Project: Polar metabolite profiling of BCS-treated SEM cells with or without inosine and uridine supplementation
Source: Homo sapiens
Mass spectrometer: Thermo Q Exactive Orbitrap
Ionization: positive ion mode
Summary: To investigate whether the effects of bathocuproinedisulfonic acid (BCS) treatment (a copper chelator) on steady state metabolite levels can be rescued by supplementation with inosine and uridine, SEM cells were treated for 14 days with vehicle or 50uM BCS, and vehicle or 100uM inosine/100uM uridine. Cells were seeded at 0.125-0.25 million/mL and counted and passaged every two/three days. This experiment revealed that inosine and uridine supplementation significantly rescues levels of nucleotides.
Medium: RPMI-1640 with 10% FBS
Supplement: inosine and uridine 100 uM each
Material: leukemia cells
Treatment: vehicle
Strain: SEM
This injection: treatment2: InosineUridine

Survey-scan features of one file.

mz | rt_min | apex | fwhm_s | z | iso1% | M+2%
150.027 | 9.54 | 1.5e5 | 356 | - | - | -
209.154 | 9.54 | 1.5e5 | 129 | - | - | -
391.086 | 9.54 | 1.2e5 | 42 | - | - | -
123.092 | 9.54 | 9.1e4 | 72 | - | - | -
321.079 | 9.54 | 8.4e4 | 23 | - | - | -
315.174 | 9.54 | 7.7e4 | 79 | - | - | -
182.081 | 9.54 | 6.7e4 | 28 | - | - | -
411.113 | 9.54 | 6.5e4 | 15 | - | - | -
142.086 | 9.54 | 6.4e4 | 8 | - | - | -
388.086 | 9.54 | 5.1e4 | 10 | - | - | -
379.027 | 9.56 | 1.5e5 | 42 | - | - | -
268.102 | 9.56 | 1.3e5 | 20 | - | - | -
338.076 | 9.56 | 1.0e5 | 19 | - | - | -
232.140 | 9.56 | 9.3e4 | 14 | - | - | -
140.034 | 9.56 | 7.2e4 | 27 | - | - | -
186.062 | 9.56 | 6.9e4 | 8 | - | - | -
116.034 | 9.56 | 6.3e4 | 18 | - | - | -
203.062 | 9.56 | 6.0e4 | 9 | - | - | -
243.026 | 9.58 | 8.5e4 | 14 | - | - | -
274.975 | 9.58 | 6.0e4 | 9 | - | - | -
303.068 | 9.60 | 2.1e5 | 18 | - | - | -
308.069 | 9.60 | 6.6e4 | 5 | - | - | -
507.078 | 9.60 | 6.2e4 | 8 | - | - | -
335.073 | 9.62 | 4.1e5 | 14 | - | - | -
184.049 | 9.62 | 1.6e5 | 25 | - | - | -
357.055 | 9.62 | 1.3e5 | 12 | - | - | -
428.384 | 9.62 | 1.1e5 | 239 | - | - | -
101.115 | 9.62 | 7.6e4 | 27 | - | - | -
396.394 | 9.62 | 7.2e4 | 33 | - | - | -
176.139 | 9.62 | 7.0e4 | 9 | - | - | -
368.315 | 9.62 | 6.4e4 | 14 | - | - | -
433.095 | 9.64 | 2.6e5 | 54 | - | - | -
264.071 | 9.64 | 2.1e5 | 43 | - | - | -
248.087 | 9.64 | 1.5e5 | 19 | - | - | -
335.037 | 9.64 | 8.3e4 | 20 | - | - | -
283.019 | 9.64 | 8.2e4 | 15 | - | - | -
319.161 | 9.64 | 7.6e4 | 6 | - | - | -
72.081 | 9.64 | 6.8e4 | 27 | - | - | -
502.243 | 9.64 | 6.0e4 | 11 | - | - | -
390.102 | 9.66 | 5.2e4 | 9 | - | - | -
147.080 | 9.68 | 5.2e4 | 9 | - | - | -
290.145 | 9.70 | 1.5e5 | 16 | - | - | -
152.034 | 9.70 | 8.7e4 | 47 | - | - | -
163.133 | 9.70 | 7.8e4 | 13 | - | - | -
163.148 | 9.70 | 5.6e4 | 19 | - | - | -
184.141 | 9.72 | 2.3e5 | 18 | - | - | -
262.139 | 9.72 | 1.1e5 | 16 | - | - | -
320.067 | 9.72 | 7.8e4 | 18 | - | - | -
95.060 | 9.72 | 6.3e4 | 19 | - | - | -
447.074 | 9.74 | 1.9e5 | 38 | - | - | -
431.079 | 9.74 | 1.9e5 | 34 | - | - | -
304.161 | 9.74 | 1.3e5 | 16 | - | - | -
442.100 | 9.74 | 1.2e5 | 44 | - | - | -
413.021 | 9.74 | 6.2e4 | 11 | - | - | -
537.192 | 9.74 | 5.4e4 | 6 | - | - | -
130.086 | 9.74 | 5.4e4 | 8 | - | - | -
475.048 | 9.76 | 7.5e4 | 20 | - | - | -
156.102 | 9.76 | 6.4e4 | 16 | - | - | -
150.998 | 9.78 | 9.0e4 | 14 | - | - | -
421.095 | 9.78 | 5.9e4 | 12 | - | - | -
405.100 | 9.78 | 5.9e4 | 6 | - | - | -
72.044 | 9.78 | 5.7e4 | 7 | - | - | -
152.071 | 9.78 | 5.6e4 | 15 | - | - | -
186.124 | 9.78 | 5.5e4 | 20 | - | - | -
234.077 | 9.80 | 3.9e5 | 36 | - | - | -
421.075 | 9.80 | 1.4e5 | 13 | - | - | -
598.000 | 9.80 | 6.7e4 | 26 | - | - | -
477.368 | 9.80 | 6.6e4 | 21 | - | - | -
319.063 | 9.82 | 6.9e5 | 49 | - | - | -
244.079 | 9.82 | 5.2e5 | 11 | - | - | -
214.032 | 9.82 | 4.1e5 | 28 | - | - | -
230.027 | 9.82 | 3.4e5 | 25 | - | - | -
307.026 | 9.82 | 1.5e5 | 13 | - | - | -
333.022 | 9.82 | 1.2e5 | 16 | - | - | -
373.074 | 9.82 | 1.1e5 | 51 | - | - | -
361.037 | 9.82 | 1.0e5 | 21 | - | - | -
391.101 | 9.82 | 7.7e4 | 9 | - | - | -
228.232 | 9.82 | 6.9e4 | 13 | - | - | -
264.055 | 9.82 | 6.6e4 | 19 | - | - | -
482.114 | 9.82 | 6.4e4 | 13 | - | - | -
128.107 | 9.82 | 6.4e4 | 36 | - | - | -
267.083 | 9.82 | 6.2e4 | 14 | - | - | -
248.017 | 9.82 | 4.5e4 | 11 | - | - | -
369.053 | 9.84 | 3.5e5 | 14 | - | - | -
263.054 | 9.84 | 1.5e5 | 37 | - | - | -
245.027 | 9.84 | 1.4e5 | 15 | - | - | -
387.070 | 9.84 | 1.1e5 | 13 | - | - | -
548.504 | 9.84 | 8.7e4 | 22 | - | - | -
247.088 | 9.84 | 8.2e4 | 32 | - | - | -
246.001 | 9.84 | 7.9e4 | 18 | - | - | -
487.069 | 9.84 | 5.5e4 | 9 | - | - | -
412.389 | 9.86 | 6.6e5 | 5 | - | - | -
368.082 | 9.86 | 6.5e5 | 5 | - | - | -
365.082 | 9.86 | 6.3e5 | 5 | - | - | -
304.066 | 9.86 | 6.0e5 | 5 | - | - | -
184.139 | 9.86 | 5.8e5 | 5 | - | - | -
339.103 | 9.86 | 5.8e5 | 6 | - | - | -
242.066 | 9.86 | 5.3e5 | 8 | - | - | -
276.071 | 9.86 | 5.3e5 | 5 | - | - | -
457.303 | 9.86 | 5.2e5 | 33 | - | - | -
336.326 | 9.86 | 5.1e5 | 8 | - | - | -
340.087 | 9.86 | 4.8e5 | 30 | - | - | -
214.071 | 9.86 | 4.7e5 | 7 | - | - | -
444.379 | 9.86 | 4.7e5 | 280 | 1 | 28 | -
347.071 | 9.86 | 4.2e5 | 7 | - | - | -
352.320 | 9.86 | 4.0e5 | 120 | 1 | 21 | -
663.453 | 9.86 | 4.0e5 | 5 | - | - | -
114.091 | 9.86 | 3.9e5 | 95 | - | - | -
178.123 | 9.86 | 3.8e5 | 87 | - | - | -
173.201 | 9.86 | 3.7e5 | 72 | - | - | -
184.006 | 9.86 | 3.7e5 | 8 | - | - | -
229.199 | 9.86 | 3.6e5 | 115 | - | - | -
333.044 | 9.86 | 3.6e5 | 5 | - | - | -
185.092 | 9.86 | 3.5e5 | 8 | - | - | -
366.066 | 9.86 | 3.5e5 | 6 | - | - | -
146.165 | 9.86 | 3.4e5 | 25 | - | - | -
206.066 | 9.86 | 3.4e5 | 5 | - | - | -
721.506 | 9.86 | 3.4e5 | 44 | - | - | -
664.460 | 9.86 | 3.2e5 | 6 | 1 | 18 | -
460.203 | 9.86 | 3.2e5 | 6 | - | - | -
386.092 | 9.86 | 3.0e5 | 5 | - | - | -
167.082 | 9.86 | 3.0e5 | 5 | - | - | -
285.094 | 9.86 | 3.0e5 | 208 | - | - | -
129.066 | 9.86 | 2.9e5 | 8 | - | - | -
680.478 | 9.86 | 2.8e5 | 5 | - | - | -
212.165 | 9.86 | 2.6e5 | 225 | - | - | -
223.075 | 9.86 | 2.6e5 | 19 | - | - | -
403.305 | 9.86 | 2.6e5 | 51 | - | - | -
380.167 | 9.86 | 2.5e5 | 90 | - | - | -
332.060 | 9.86 | 2.5e5 | 9 | - | - | -
488.358 | 9.86 | 2.3e5 | 9 | - | - | -
620.436 | 9.86 | 2.3e5 | 27 | - | - | -
270.148 | 9.86 | 2.3e5 | 16 | - | - | -
329.061 | 9.86 | 2.2e5 | 21 | - | - | -
410.374 | 9.86 | 2.2e5 | 19 | - | - | -
302.243 | 9.86 | 2.1e5 | 6 | - | - | -
377.166 | 9.86 | 2.1e5 | 20 | - | - | -
184.057 | 9.86 | 2.0e5 | 6 | - | - | -
312.092 | 9.86 | 2.0e5 | 48 | - | - | -
438.378 | 9.86 | 2.0e5 | 8 | - | - | -
202.180 | 9.86 | 1.9e5 | 5 | - | - | -
295.211 | 9.86 | 1.9e5 | 7 | - | - | -
300.201 | 9.86 | 1.9e5 | 12 | - | - | -
482.405 | 9.86 | 1.9e5 | 25 | - | - | -
405.113 | 9.86 | 1.8e5 | 16 | - | - | -
444.332 | 9.86 | 1.8e5 | 43 | - | - | -
394.352 | 9.86 | 1.8e5 | 9 | - | - | -
312.115 | 9.86 | 1.8e5 | 13 | - | - | -
526.432 | 9.86 | 1.7e5 | 25 | - | - | -
184.088 | 9.86 | 1.7e5 | 9 | - | - | -
246.061 | 9.86 | 1.7e5 | 63 | - | - | -
408.113 | 9.86 | 1.7e5 | 9 | - | - | -
256.175 | 9.86 | 1.6e5 | 33 | - | - | -
193.159 | 9.86 | 1.6e5 | 134 | - | - | -
570.457 | 9.86 | 1.6e5 | 6 | - | - | -
290.269 | 9.86 | 1.5e5 | 48 | - | - | -
128.143 | 9.86 | 1.5e5 | 60 | - | - | -
283.175 | 9.86 | 1.4e5 | 48 | - | - | -
384.295 | 9.86 | 1.4e5 | 9 | - | - | -
172.141 | 9.86 | 1.4e5 | 35 | - | - | -
105.110 | 9.86 | 1.4e5 | 29 | - | - | -
358.367 | 9.86 | 1.3e5 | 23 | - | - | -
360.139 | 9.86 | 1.3e5 | 11 | - | - | -
216.196 | 9.86 | 1.3e5 | 20 | - | - | -
245.077 | 9.86 | 1.3e5 | 21 | - | - | -
230.175 | 9.86 | 1.3e5 | 68 | - | - | -
449.337 | 9.86 | 1.2e5 | 26 | - | - | -
280.101 | 9.86 | 1.2e5 | 34 | - | - | -
150.113 | 9.86 | 1.2e5 | 90 | - | - | -
708.488 | 9.86 | 1.2e5 | 71 | - | - | -
273.071 | 9.86 | 1.2e5 | 7 | - | - | -
286.249 | 9.86 | 1.2e5 | 14 | - | - | -
218.066 | 9.86 | 1.2e5 | 12 | - | - | -
134.118 | 9.86 | 1.1e5 | 33 | - | - | -
157.170 | 9.86 | 1.0e5 | 19 | - | - | -
328.109 | 9.86 | 1.0e5 | 16 | - | - | -
129.139 | 9.86 | 1.0e5 | 13 | - | - | -
752.513 | 9.86 | 1.0e5 | 34 | - | - | -
227.212 | 9.86 | 9.7e4 | 7 | - | - | -
123.080 | 9.86 | 9.4e4 | 140 | - | - | -
274.274 | 9.86 | 9.4e4 | 14 | - | - | -
371.315 | 9.86 | 9.3e4 | 131 | - | - | -
362.069 | 9.86 | 9.0e4 | 7 | - | - | -
254.108 | 9.86 | 8.9e4 | 12 | - | - | -
506.257 | 9.86 | 8.7e4 | 48 | - | - | -
424.108 | 9.86 | 8.5e4 | 33 | - | - | -
263.049 | 9.88 | 1.5e5 | 26 | - | - | -
266.172 | 9.88 | 8.9e4 | 22 | - | - | -
299.037 | 9.89 | 3.7e5 | 12 | - | - | -
327.032 | 9.89 | 1.3e5 | 21 | - | - | -
415.084 | 9.89 | 1.3e5 | 12 | - | - | -
250.051 | 9.89 | 8.5e4 | 29 | - | - | -
203.062 | 9.89 | 6.8e4 | 21 | - | - | -
118.079 | 9.89 | 5.5e4 | 7 | - | - | -
345.042 | 9.91 | 4.2e5 | 16 | - | - | -
363.032 | 9.91 | 2.9e5 | 26 | 1 | 17 | -
205.082 | 9.91 | 1.3e5 | 18 | - | - | -
276.155 | 9.91 | 9.1e4 | 12 | - | - | -
313.029 | 9.91 | 6.9e4 | 9 | - | - | -
305.268 | 9.91 | 6.6e4 | 9 | - | - | -
72.044 | 9.91 | 4.9e4 | 8 | - | - | -
281.028 | 9.93 | 1.9e5 | 20 | - | - | -
184.142 | 9.93 | 1.4e5 | 6 | - | - | -
318.081 | 9.93 | 1.1e5 | 26 | - | - | -
163.133 | 9.93 | 5.9e4 | 6 | - | - | -
489.085 | 9.95 | 2.0e5 | 46 | - | - | -
463.070 | 9.95 | 7.7e4 | 25 | - | - | -
160.133 | 9.95 | 4.4e4 | 7 | - | - | -
419.060 | 9.97 | 8.7e4 | 7 | - | - | -
153.091 | 9.97 | 7.4e4 | 6 | - | - | -
444.134 | 9.97 | 7.1e4 | 15 | - | - | -
162.998 | 9.97 | 6.5e4 | 10 | - | - | -
243.061 | 9.97 | 6.3e4 | 7 | - | - | -
482.997 | 9.99 | 2.4e5 | 14 | - | - | -
277.055 | 9.99 | 2.1e5 | 21 | - | - | -
403.084 | 9.99 | 1.8e5 | 82 | - | - | -
273.037 | 9.99 | 1.4e5 | 21 | - | - | -
500.023 | 9.99 | 5.1e4 | 8 | - | - | -
291.082 | 10.01 | 2.7e5 | 20 | - | - | -
297.021 | 10.01 | 1.3e5 | 15 | - | - | -
268.967 | 10.01 | 1.2e5 | 29 | - | - | -
290.240 | 10.01 | 8.6e4 | 29 | - | - | -
461.001 | 10.01 | 8.2e4 | 15 | - | - | -
97.027 | 10.01 | 8.2e4 | 22 | - | - | -
294.116 | 10.01 | 5.7e4 | 13 | - | - | -
326.048 | 10.01 | 5.1e4 | 8 | - | - | -
252.993 | 10.03 | 6.8e5 | 19 | - | - | -
227.055 | 10.03 | 2.4e5 | 13 | - | - | -
182.045 | 10.03 | 2.3e5 | 14 | - | - | -
201.039 | 10.03 | 1.5e5 | 19 | - | - | -
245.065 | 10.03 | 1.0e5 | 23 | - | - | -
172.024 | 10.03 | 1.0e5 | 54 | - | - | -
241.032 | 10.03 | 9.7e4 | 13 | - | - | -
416.001 | 10.03 | 6.9e4 | 18 | - | - | -
340.348 | 10.03 | 6.8e4 | 7 | - | - | -
468.004 | 10.03 | 6.7e4 | 16 | - | - | -
449.035 | 10.03 | 6.6e4 | 5 | - | - | -
139.039 | 10.03 | 6.5e4 | 7 | - | - | -
407.081 | 10.03 | 6.5e4 | 17 | - | - | -
182.081 | 10.03 | 6.4e4 | 7 | - | - | -
196.982 | 10.03 | 6.3e4 | 8 | - | - | -
186.124 | 10.03 | 6.2e4 | 10 | - | - | -
88.039 | 10.03 | 5.9e4 | 8 | - | - | -
419.113 | 10.03 | 5.6e4 | 8 | - | - | -
171.005 | 10.03 | 5.4e4 | 11 | - | - | -
278.087 | 10.05 | 6.9e5 | 14 | - | - | -
348.056 | 10.05 | 5.2e5 | 15 | 1 | 14 | -
304.066 | 10.05 | 4.4e5 | 15 | - | - | -
259.045 | 10.05 | 4.4e5 | 14 | - | - | -
393.102 | 10.05 | 4.0e5 | 16 | - | - | -
184.066 | 10.05 | 3.0e5 | 36 | - | - | -
469.000 | 10.05 | 2.8e5 | 12 | - | - | -
200.055 | 10.05 | 2.7e5 | 12 | - | - | -
321.092 | 10.05 | 2.7e5 | 5 | - | - | -
611.025 | 10.05 | 2.2e5 | 10 | - | - | -
448.119 | 10.05 | 1.5e5 | 16 | - | - | -
319.076 | 10.05 | 1.4e5 | 10 | - | - | -
239.066 | 10.05 | 1.3e5 | 16 | - | - | -
173.044 | 10.05 | 1.0e5 | 6 | - | - | -
444.080 | 10.05 | 9.9e4 | 5 | - | - | -
411.113 | 10.05 | 9.8e4 | 13 | - | - | -
228.050 | 10.05 | 8.9e4 | 13 | - | - | -
203.066 | 10.05 | 8.6e4 | 15 | - | - | -
367.098 | 10.05 | 8.4e4 | 42 | - | - | -
379.086 | 10.05 | 8.2e4 | 19 | - | - | -
288.071 | 10.05 | 7.3e4 | 15 | - | - | -
113.023 | 10.05 | 6.8e4 | 16 | - | - | -
605.018 | 10.05 | 6.0e4 | 5 | - | - | -
103.058 | 10.05 | 5.9e4 | 10 | - | - | -
305.050 | 10.07 | 5.8e5 | 19 | 1 | 12 | -
219.050 | 10.07 | 3.7e5 | 14 | - | - | -
249.060 | 10.07 | 2.8e5 | 15 | - | - | -
200.040 | 10.07 | 1.6e5 | 28 | - | - | -
274.055 | 10.07 | 1.5e5 | 20 | - | - | -
163.112 | 10.07 | 1.0e5 | 34 | - | - | -
286.055 | 10.07 | 9.7e4 | 17 | - | - | -
241.067 | 10.07 | 9.2e4 | 23 | - | - | -
349.087 | 10.07 | 8.2e4 | 12 | - | - | -
124.024 | 10.07 | 7.2e4 | 24 | - | - | -
307.076 | 10.07 | 5.5e4 | 17 | - | - | -
589.044 | 10.09 | 6.8e5 | 13 | 1 | 21 | -
446.022 | 10.09 | 2.5e5 | 49 | - | - | -
295.065 | 10.09 | 1.7e5 | 16 | - | - | -
167.034 | 10.09 | 1.4e5 | 15 | - | - | -
213.039 | 10.09 | 1.4e5 | 13 | - | - | -
243.050 | 10.09 | 1.3e5 | 22 | - | - | -
476.034 | 10.09 | 1.3e5 | 10 | - | - | -
462.978 | 10.09 | 1.0e5 | 9 | - | - | -
212.105 | 10.09 | 8.4e4 | 9 | - | - | -
310.076 | 10.09 | 7.6e4 | 29 | - | - | -
184.087 | 10.09 | 7.2e4 | 26 | - | - | -
175.043 | 10.09 | 7.1e4 | 28 | - | - | -
142.050 | 10.09 | 5.5e4 | 9 | - | - | -
275.039 | 10.11 | 5.6e5 | 15 | 1 | 11 | -
441.066 | 10.11 | 4.3e5 | 16 | - | - | -
363.092 | 10.11 | 3.6e5 | 29 | 1 | 23 | -
330.103 | 10.11 | 1.8e5 | 15 | - | - | -
426.991 | 10.11 | 1.7e5 | 19 | - | - | -
334.076 | 10.11 | 1.4e5 | 13 | - | - | -
277.139 | 10.11 | 1.2e5 | 33 | - | - | -
458.022 | 10.11 | 1.2e5 | 13 | - | - | -
426.068 | 10.11 | 1.0e5 | 20 | - | - | -
228.060 | 10.11 | 9.9e4 | 22 | - | - | -
265.055 | 10.11 | 9.3e4 | 12 | - | - | -
438.096 | 10.11 | 8.4e4 | 30 | - | - | -
218.066 | 10.11 | 8.1e4 | 14 | - | - | -
140.034 | 10.11 | 7.6e4 | 21 | - | - | -
144.029 | 10.11 | 7.0e4 | 8 | - | - | -
102.128 | 10.13 | 5.5e5 | 163 | - | - | -
335.058 | 10.13 | 3.4e5 | 19 | - | - | -
303.082 | 10.13 | 2.6e5 | 15 | - | - | -
567.062 | 10.13 | 2.2e5 | 14 | - | - | -
165.051 | 10.13 | 2.0e5 | 26 | - | - | -
97.028 | 10.13 | 1.7e5 | 17 | - | - | -
287.038 | 10.13 | 1.5e5 | 29 | - | - | -
155.034 | 10.13 | 1.1e5 | 24 | - | - | -
291.032 | 10.13 | 1.0e5 | 29 | - | - | -
403.118 | 10.13 | 8.9e4 | 28 | - | - | -
156.102 | 10.13 | 7.9e4 | 122 | - | - | -
189.196 | 10.13 | 7.7e4 | 78 | - | - | -
225.039 | 10.13 | 7.0e4 | 16 | - | - | -
160.097 | 10.13 | 6.6e4 | 145 | - | - | -
233.065 | 10.13 | 6.4e4 | 19 | - | - | -
336.091 | 10.13 | 6.4e4 | 10 | - | - | -
681.482 | 10.13 | 5.8e4 | 37 | - | - | -
90.091 | 10.15 | 2.3e5 | 155 | - | - | -
258.061 | 10.15 | 1.4e5 | 24 | - | - | -
190.050 | 10.15 | 1.3e5 | 277 | - | - | -
286.076 | 10.15 | 1.3e5 | 19 | - | - | -
191.019 | 10.15 | 1.3e5 | 26 | - | - | -
219.057 | 10.15 | 1.2e5 | 50 | - | - | -
212.085 | 10.15 | 8.6e4 | 103 | - | - | -
149.060 | 10.15 | 8.3e4 | 177 | - | - | -
83.085 | 10.15 | 7.3e4 | 13 | - | - | -
251.047 | 10.15 | 6.8e4 | 73 | - | - | -
175.071 | 10.15 | 6.7e4 | 7 | - | - | -
353.324 | 10.15 | 6.0e4 | 37 | - | - | -
231.050 | 10.17 | 8.6e4 | 27 | - | - | -
310.310 | 10.17 | 6.8e4 | 74 | - | - | -
484.129 | 10.19 | 1.4e5 | 40 | - | - | -
423.039 | 10.19 | 1.2e5 | 20 | - | - | -
345.081 | 10.19 | 1.2e5 | 22 | - | - | -
361.076 | 10.19 | 9.3e4 | 17 | - | - | -
314.146 | 10.19 | 8.4e4 | 141 | - | - | -
703.573 | 10.19 | 6.5e4 | 16 | - | - | -
118.065 | 10.19 | 6.1e4 | 27 | - | - | -
261.060 | 10.21 | 3.9e5 | 22 | - | - | -
627.949 | 10.21 | 1.4e5 | 26 | - | - | -
214.099 | 10.21 | 8.5e4 | 60 | - | - | -
745.992 | 10.21 | 7.3e4 | 12 | - | - | -
165.018 | 10.21 | 6.6e4 | 21 | - | - | -
370.331 | 10.21 | 6.2e4 | 10 | - | - | -
214.091 | 10.23 | 5.3e5 | 171 | - | - | -
279.071 | 10.23 | 2.3e5 | 27 | - | - | -
81.998 | 10.23 | 9.1e4 | 17 | - | - | -
147.080 | 10.23 | 6.3e4 | 10 | - | - | -
128.107 | 10.24 | 7.0e4 | 12 | - | - | -
207.061 | 10.24 | 6.8e4 | 56 | - | - | -
545.960 | 10.24 | 6.4e4 | 25 | - | - | -
384.295 | 10.24 | 5.9e4 | 139 | - | - | -
386.050 | 10.24 | 5.7e4 | 9 | - | - | -
449.337 | 10.26 | 9.5e4 | 263 | - | - | -
212.106 | 10.26 | 7.2e4 | 18 | - | - | -
247.088 | 10.26 | 6.9e4 | 18 | - | - | -
200.128 | 10.26 | 6.5e4 | 97 | - | - | -
117.102 | 10.26 | 4.9e4 | 13 | - | - | -
184.067 | 10.28 | 2.0e5 | 11 | - | - | -
546.999 | 10.28 | 1.9e5 | 15 | - | - | -
364.067 | 10.28 | 1.4e5 | 20 | - | - | -
184.008 | 10.28 | 1.4e5 | 23 | - | - | -
381.102 | 10.28 | 7.6e4 | 37 | - | - | -
570.457 | 10.28 | 6.2e4 | 28 | - | - | -
144.029 | 10.28 | 5.8e4 | 15 | - | - | -
292.066 | 10.28 | 5.7e4 | 12 | - | - | -
168.066 | 10.28 | 4.9e4 | 11 | - | - | -
365.082 | 10.30 | 7.0e5 | 43 | 1 | 15 | -
348.070 | 10.30 | 4.9e5 | 33 | - | - | -
759.974 | 10.30 | 3.5e5 | 29 | - | - | -
280.066 | 10.30 | 1.5e5 | 19 | - | - | -
563.922 | 10.30 | 8.0e4 | 20 | - | - | -
144.138 | 10.30 | 5.4e4 | 14 | - | - | -
814.630 | 10.30 | 5.3e4 | 8 | - | - | -
551.953 | 10.32 | 2.2e5 | 29 | 1 | 28 | -
589.009 | 10.32 | 1.1e5 | 27 | - | - | -
184.005 | 10.32 | 9.5e4 | 12 | - | - | -
567.969 | 10.32 | 8.7e4 | 28 | - | - | -
761.973 | 10.32 | 8.3e4 | 20 | - | - | -
293.050 | 10.32 | 6.8e4 | 13 | - | - | -
398.073 | 10.32 | 6.5e4 | 16 | - | - | -
404.060 | 10.34 | 1.2e5 | 37 | - | - | -
147.029 | 10.34 | 7.5e4 | 28 | - | - | -
125.038 | 10.34 | 4.5e4 | 12 | - | - | -
381.082 | 10.36 | 3.0e5 | 26 | - | - | -
303.047 | 10.36 | 1.1e5 | 22 | - | - | -
429.040 | 10.36 | 5.5e4 | 12 | - | - | -
760.976 | 10.38 | 1.2e5 | 30 | - | - | -
254.085 | 10.38 | 5.6e4 | 19 | - | - | -
305.268 | 10.38 | 4.9e4 | 7 | - | - | -
180.175 | 10.38 | 4.8e4 | 11 | - | - | -
333.043 | 10.40 | 3.4e5 | 46 | - | - | -
